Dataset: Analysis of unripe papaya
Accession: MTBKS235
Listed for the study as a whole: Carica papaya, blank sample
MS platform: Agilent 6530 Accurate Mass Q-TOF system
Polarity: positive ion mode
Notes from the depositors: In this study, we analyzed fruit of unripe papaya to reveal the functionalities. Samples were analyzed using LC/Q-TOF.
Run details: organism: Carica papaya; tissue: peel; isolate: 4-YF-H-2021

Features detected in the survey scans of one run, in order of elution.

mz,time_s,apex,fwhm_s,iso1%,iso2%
99.928,72,1.6e3,1,-,-
98.965,72,1.4e3,3,-,-
159.969,73,1.3e3,8,-,-
98.011,73,1.4e3,1,-,-
126.965,74,1.2e3,4,-,-
139.965,75,1.5e3,3,-,-
156.971,76,1.2e3,6,-,-
99.925,76,1.7e3,6,-,-
172.972,76,1.2e3,12,-,-
154.967,77,1.4e3,10,-,-
139.966,78,1.6e3,12,-,-
89.940,78,1.2e3,16,-,-
186.958,79,1.6e3,7,-,-
98.968,79,1.4e3,5,-,-
959.964,80,1.2e3,10,-,-
143.960,80,1.1e3,16,-,-
109.944,81,1.7e3,14,-,-
159.968,81,1.2e3,4,-,-
137.964,83,1.3e3,11,-,-
131.931,83,1.5e3,4,-,-
114.982,83,1.4e3,13,-,-
122.054,85,2.6e3,21,-,-
157.966,86,2.7e3,35,-,-
98.970,86,1.1e3,4,-,-
98.011,86,1.5e3,3,-,-
172.969,86,1.3e3,3,-,-
186.960,87,1.5e3,5,-,-
131.930,87,1.6e3,8,-,-
159.966,87,1.3e3,4,-,-
112.959,88,1.5e3,3,-,-
156.972,89,1.3e3,12,-,-
59.050,89,1.2e3,5,-,-
694.139,89,1.3e3,11,-,-
139.967,89,1.7e3,6,-,-
117.935,90,1.9e3,58,-,-
142.962,91,1.8e3,13,-,-
125.963,91,1.2e3,9,-,-
125.967,92,1.2e3,2,-,-
186.959,92,1.6e3,3,-,-
147.024,92,1.2e3,8,-,-
142.960,93,1.7e3,2,-,-
130.007,93,2.5e3,8,-,-
102.013,93,2.7e3,8,-,-
99.926,93,1.7e3,14,-,-
137.964,93,1.3e3,17,-,-
119.029,93,1.2e3,10,-,-
959.964,94,1.4e3,11,-,-
175.017,94,2.6e3,5,-,-
98.969,94,1.5e3,5,-,-
172.973,94,1.4e3,3,-,-
175.020,95,2.4e3,3,-,-
139.971,95,2.0e3,1,-,-
99.929,95,2.0e3,8,-,-
159.975,95,1.5e3,2,-,-
159.970,96,1.4e3,4,-,-
184.985,96,2.1e3,8,-,-
112.958,96,2.1e3,48,-,-
152.036,96,1.9e3,5,-,-
138.975,96,1.2e3,5,-,-
124.965,97,1.9e3,3,-,-
142.053,97,1.6e3,11,-,-
100.933,97,1.7e3,6,-,-
169.052,97,1.7e3,5,-,-
198.941,97,1.4e3,4,-,-
70.980,97,1.3e3,3,-,-
139.969,97,2.2e3,9,-,-
66.020,97,3.0e3,6,-,-
413.213,97,2.8e3,6,-,-
182.902,97,2.1e3,5,-,-
223.988,97,2.0e3,5,-,-
143.997,97,1.5e3,2,-,-
172.970,97,1.4e3,2,-,-
99.055,97,1.4e3,6,-,-
185.065,98,3.0e3,5,-,-
114.983,98,2.7e3,8,-,-
170.062,98,2.6e3,6,-,-
124.963,98,2.4e3,12,-,-
255.939,98,2.4e3,6,-,-
78.022,98,2.0e3,5,-,-
145.951,98,1.1e3,3,-,-
143.960,98,2.5e3,8,-,-
252.163,98,2.0e3,5,-,-
154.967,98,1.9e3,14,-,-
159.969,98,1.5e3,2,-,-
154.998,98,1.2e3,5,-,-
70.034,98,1.2e3,4,-,-
272.950,98,1.3e3,2,-,-
142.961,98,2.6e3,11,-,-
153.032,98,1.7e3,5,-,-
214.914,98,1.5e3,5,-,-
59.050,98,1.2e3,6,-,-
98.965,99,2.8e3,10,-,-
149.953,99,2.3e3,6,-,-
129.972,99,1.2e3,7,-,-
82.013,99,1.2e3,4,-,-
179.065,99,1.5e3,5,-,-
77.994,99,1.2e3,6,-,-
99.970,99,2.5e3,8,-,-
200.000,100,2.7e3,11,-,-
126.967,100,1.9e3,2,-,-
62.983,100,1.5e3,9,-,-
156.972,100,1.4e3,5,-,-
147.024,100,1.1e3,2,-,-
157.966,101,2.1e3,7,-,-
114.981,101,1.8e3,5,-,-
131.931,101,1.6e3,11,-,-
172.973,101,1.4e3,3,-,-
129.969,101,1.3e3,6,-,-
109.945,102,1.8e3,16,-,-
143.033,102,1.7e3,3,-,-
130.967,102,2.8e3,60,-,-
132.131,103,1.8e3,7,-,-
130.006,103,1.4e3,4,-,-
154.967,103,2.1e3,5,-,-
70.959,103,1.5e3,4,-,-
99.926,104,1.8e3,4,-,-
89.940,104,1.2e3,10,-,-
186.959,104,1.9e3,4,-,-
126.965,104,1.6e3,3,-,-
291.154,104,1.3e3,4,-,-
188.175,104,1.9e3,6,-,-
318.129,105,2.3e3,5,-,-
308.115,105,1.4e3,3,-,-
121.139,105,1.4e3,10,-,-
156.969,105,1.3e3,2,-,-
110.071,105,2.2e3,4,-,-
106.005,105,2.0e3,3,-,-
218.102,105,1.5e3,2,-,-
132.133,105,1.2e3,3,-,-
116.975,105,1.1e3,2,-,-
307.197,106,2.1e3,8,-,-
300.118,106,1.7e3,5,-,-
116.071,106,1.2e3,6,-,-
319.156,106,1.2e3,3,-,-
215.102,106,1.7e3,4,-,-
140.010,107,1.3e3,5,-,-
227.117,107,1.5e3,3,-,-
610.718,108,1.4e3,2,-,-
190.910,108,1.8e3,3,-,-
276.871,108,1.6e3,2,-,-
268.854,108,1.2e3,3,-,-
460.769,108,2.6e3,2,-,-
528.755,108,1.8e3,2,-,-
358.834,108,1.8e3,3,-,-
374.810,108,1.7e3,3,-,-
444.794,108,1.3e3,2,-,-
352.816,108,2.4e3,3,-,-
626.694,108,1.5e3,2,-,-
510.778,108,1.2e3,2,-,-
959.965,109,3.1e3,7,-,-
380.089,109,2.0e3,3,-,-
628.691,109,1.2e3,2,-,-
227.113,109,1.5e3,2,-,-
375.126,109,1.4e3,4,-,-
628.777,109,1.2e3,1,-,-
544.814,109,2.0e3,1,-,-
209.977,109,1.3e3,2,-,-
376.895,110,2.3e3,2,-,-
380.084,110,1.6e3,2,-,-
462.942,110,1.3e3,1,-,-
298.992,110,1.8e3,4,-,-
541.035,110,1.7e3,2,-,-
363.008,111,1.8e3,2,-,-
373.028,111,1.4e3,3,-,-
96.961,111,1.3e3,7,-,-
302.064,111,2.5e3,2,-,-
548.989,111,2.0e3,1,-,-
180.086,111,1.6e3,6,-,-
356.990,111,1.5e3,2,-,-
222.987,111,1.2e3,1,-,-
228.006,111,3.0e3,4,-,-
289.077,111,2.3e3,2,-,-
215.102,111,2.3e3,8,-,-
351.212,111,2.8e3,6,-,-
173.014,111,1.7e3,3,-,-
246.180,111,1.5e3,4,-,-
320.039,111,1.3e3,2,-,-
157.965,111,1.2e3,3,-,-
381.078,112,2.5e3,3,-,-
276.048,112,2.2e3,3,-,-
221.084,112,2.2e3,2,-,-
393.090,112,2.9e3,5,-,-
203.101,112,1.7e3,4,-,-
265.114,112,1.5e3,1,-,-
98.023,112,2.7e3,7,-,-
317.096,112,2.7e3,2,-,-
304.077,112,1.9e3,3,-,-
175.978,112,1.7e3,4,-,-
466.202,112,1.6e3,5,-,-
451.106,113,1.6e3,3,-,-
115.050,113,1.3e3,4,-,-
202.071,113,2.5e3,5,-,-
140.954,113,1.8e3,6,-,-
318.030,113,2.4e3,5,-,-
480.080,113,2.4e3,5,-,-
149.080,113,1.8e3,2,-,-
284.078,113,1.8e3,6,-,-
495.100,114,1.2e3,4,-,-
124.996,114,1.2e3,2,-,-
182.985,114,2.0e3,1,-,-
261.099,114,1.8e3,2,-,-
298.120,114,1.8e3,2,-,-
132.057,114,1.7e3,3,-,-
213.084,114,1.2e3,2,-,-
99.004,114,2.8e3,2,-,-
154.049,114,2.6e3,7,-,-
70.029,114,2.1e3,5,-,-
145.060,114,1.8e3,2,-,-
185.076,114,1.6e3,4,-,-
150.060,114,1.2e3,3,-,-
200.054,114,2.8e3,4,-,-
242.069,114,2.8e3,2,-,-
642.132,114,2.5e3,4,-,-
265.110,114,1.9e3,3,-,-
937.243,114,1.7e3,4,-,-
354.161,114,1.2e3,3,-,-
114.054,114,1.2e3,5,-,-
725.245,115,2.1e3,6,-,-
188.088,115,1.3e3,3,-,-
175.974,115,1.2e3,2,-,-
348.026,115,1.2e3,5,-,-
375.078,115,1.1e3,12,-,-
349.033,115,2.8e3,7,-,-
447.007,115,1.5e3,3,-,-
214.071,115,1.4e3,4,-,-
231.099,115,2.4e3,8,-,-
197.091,115,1.8e3,6,-,-
112.039,115,1.5e3,7,-,-
195.075,115,1.4e3,4,-,-
644.139,115,2.1e3,5,-,-
253.110,115,1.9e3,5,-,-
230.099,116,2.1e3,2,-,-
457.165,116,1.7e3,9,-,-
367.045,116,2.3e3,3,-,-
447.012,116,2.1e3,3,-,-
172.060,116,1.8e3,6,-,-
152.033,116,1.8e3,7,-,-
235.100,116,1.5e3,3,-,-
161.068,116,1.4e3,4,-,-
182.046,116,1.3e3,3,-,-
132.061,116,2.1e3,2,-,-
149.071,116,3.1e3,1,-,-
182.982,116,1.4e3,4,-,-
274.105,117,2.2e3,8,-,-
242.069,117,2.1e3,3,-,-
56.050,117,1.5e3,6,-,-
166.053,117,3.0e3,7,-,-
265.105,117,3.0e3,6,-,-
156.068,117,1.2e3,5,-,-
174.969,118,3.0e3,3,-,-
225.085,118,2.0e3,5,-,-
253.105,118,1.6e3,2,-,-
294.004,118,2.6e3,7,-,-
365.201,118,1.5e3,2,-,-
262.102,118,2.6e3,8,-,-
299.063,118,2.1e3,6,-,-
208.039,118,1.9e3,2,-,-
126.054,118,1.4e3,8,-,-
228.089,118,1.4e3,2,-,-
691.142,118,1.2e3,3,-,-
332.966,118,2.9e3,9,-,-
529.094,118,1.5e3,2,-,-
346.087,118,1.4e3,3,-,-
161.073,118,1.3e3,1,-,-
233.982,119,2.6e3,10,-,-
277.005,119,2.1e3,2,-,-
194.078,119,1.8e3,3,-,-
168.064,119,1.5e3,8,-,-
448.167,119,1.2e3,3,-,-
355.035,119,1.2e3,2,-,-
462.178,119,1.7e3,4,-,-
431.047,119,1.2e3,6,-,-
513.029,119,2.9e3,6,-,-
324.013,119,2.8e3,7,-,-
432.169,119,2.6e3,4,-,-
299.067,119,2.1e3,4,-,-
98.058,119,1.9e3,9,-,-
959.970,119,1.3e3,3,-,-
295.011,119,2.9e3,7,-,-
275.008,119,1.4e3,9,-,-
115.039,120,2.5e3,5,-,-
271.075,120,2.2e3,2,-,-
186.077,120,1.9e3,5,-,-
146.077,120,1.6e3,4,-,-
206.101,120,2.0e3,3,-,-
203.056,120,1.7e3,4,-,-
246.097,120,1.5e3,11,-,-
280.553,120,1.2e3,4,-,-
261.037,120,3.0e3,7,-,-
410.049,120,2.5e3,7,-,-
208.034,120,2.4e3,4,-,-
114.054,120,1.6e3,7,-,-
73.029,120,1.3e3,8,-,-
365.199,120,1.3e3,2,-,-
219.099,120,1.2e3,2,-,-
739.158,120,3.0e3,6,31,-
198.969,120,2.5e3,8,-,-
328.106,120,2.4e3,7,-,-
477.172,120,1.7e3,5,-,-
428.172,120,1.5e3,10,-,-
212.090,120,1.5e3,2,-,-
209.031,120,1.2e3,4,-,-
326.118,121,2.1e3,6,-,-
307.013,121,2.0e3,2,-,-
100.076,121,1.9e3,5,-,-
114.956,121,1.5e3,5,-,-
235.093,121,1.4e3,3,-,-
587.192,121,1.3e3,8,-,-
427.150,121,1.2e3,2,-,-
379.090,121,2.9e3,4,-,-
109.028,121,2.8e3,7,-,-
128.070,121,2.6e3,2,-,-
203.052,121,1.9e3,6,-,-
397.042,121,3.1e3,8,-,-
189.086,121,2.9e3,4,-,-
277.001,121,2.6e3,6,-,-
577.105,121,2.6e3,6,-,-
837.135,121,2.5e3,5,48,-
371.084,121,2.3e3,4,-,-
370.587,121,2.3e3,3,-,-
144.065,121,1.8e3,8,-,-
362.152,121,1.6e3,4,-,-
542.142,121,1.5e3,4,-,-
276.119,121,1.3e3,3,-,-
370.584,121,2.5e3,5,-,-
712.199,121,2.2e3,3,60,-
186.075,121,1.8e3,7,-,-
346.091,121,1.3e3,4,-,-
325.024,122,2.5e3,5,-,-
307.011,122,1.7e3,2,-,-
140.061,122,1.6e3,5,-,-
458.184,122,1.8e3,4,-,-
140.956,122,1.8e3,11,-,-
218.100,122,1.7e3,4,-,-
323.144,122,1.3e3,2,-,-
396.036,122,2.2e3,6,-,-
326.113,122,2.2e3,2,-,-
114.949,122,1.6e3,2,-,-
191.100,122,1.4e3,6,-,-
114.980,122,1.2e3,2,-,-
307.102,123,2.3e3,6,-,-
392.039,123,1.2e3,6,-,-
255.105,123,1.2e3,2,-,-
443.044,123,1.5e3,9,-,-
206.104,123,1.4e3,2,-,-
161.093,123,2.7e3,6,-,-
187.104,123,1.3e3,1,-,-
155.973,124,2.2e3,9,-,-
126.955,124,1.4e3,3,-,-
157.967,124,1.4e3,4,-,-
177.108,124,2.0e3,2,-,-
130.974,124,1.8e3,10,-,-
154.973,124,1.5e3,4,-,-
205.081,124,2.9e3,1,-,-
385.094,124,1.5e3,2,-,-
371.026,125,1.3e3,2,-,-
260.109,125,1.9e3,9,-,-
307.108,125,1.6e3,2,-,-
115.087,126,1.7e3,4,-,-
157.096,126,1.6e3,5,-,-
275.155,126,1.1e3,2,-,-
176.216,127,1.5e3,3,-,-
133.094,127,1.9e3,1,-,-
190.965,127,1.2e3,4,-,-
132.120,127,1.9e3,5,-,-
296.131,127,2.9e3,11,-,-
142.962,127,1.4e3,8,-,-
139.971,127,1.2e3,2,-,-
158.081,128,1.8e3,9,-,-
139.969,128,1.6e3,4,-,-
283.127,128,1.3e3,9,-,-
301.139,129,2.4e3,7,-,-
275.159,129,1.5e3,9,-,-
115.090,129,1.5e3,5,-,-
348.071,129,2.1e3,8,-,-
154.968,129,2.0e3,9,-,-
206.101,129,1.8e3,5,-,-
279.124,129,1.7e3,3,-,-
147.070,129,1.3e3,1,-,-
184.986,129,1.3e3,2,-,-
156.974,129,1.2e3,6,-,-
339.164,129,3.0e3,8,-,-
182.983,131,2.9e3,7,-,-
143.960,131,1.3e3,3,-,-
142.966,131,1.7e3,2,-,-
116.034,131,1.2e3,2,-,-
161.053,131,1.3e3,4,-,-
147.068,132,2.0e3,2,-,-
129.054,132,1.4e3,7,-,-
445.184,132,1.3e3,3,-,-
238.038,132,1.1e3,6,-,-
186.965,132,1.3e3,2,-,-
193.069,133,2.0e3,7,-,-
137.964,133,1.3e3,10,-,-
77.502,133,1.5e3,14,-,-
203.113,133,1.3e3,2,-,-
193.072,133,1.7e3,5,-,-
271.082,133,2.1e3,3,-,-
206.104,133,1.3e3,3,-,-
126.965,133,1.2e3,2,-,-
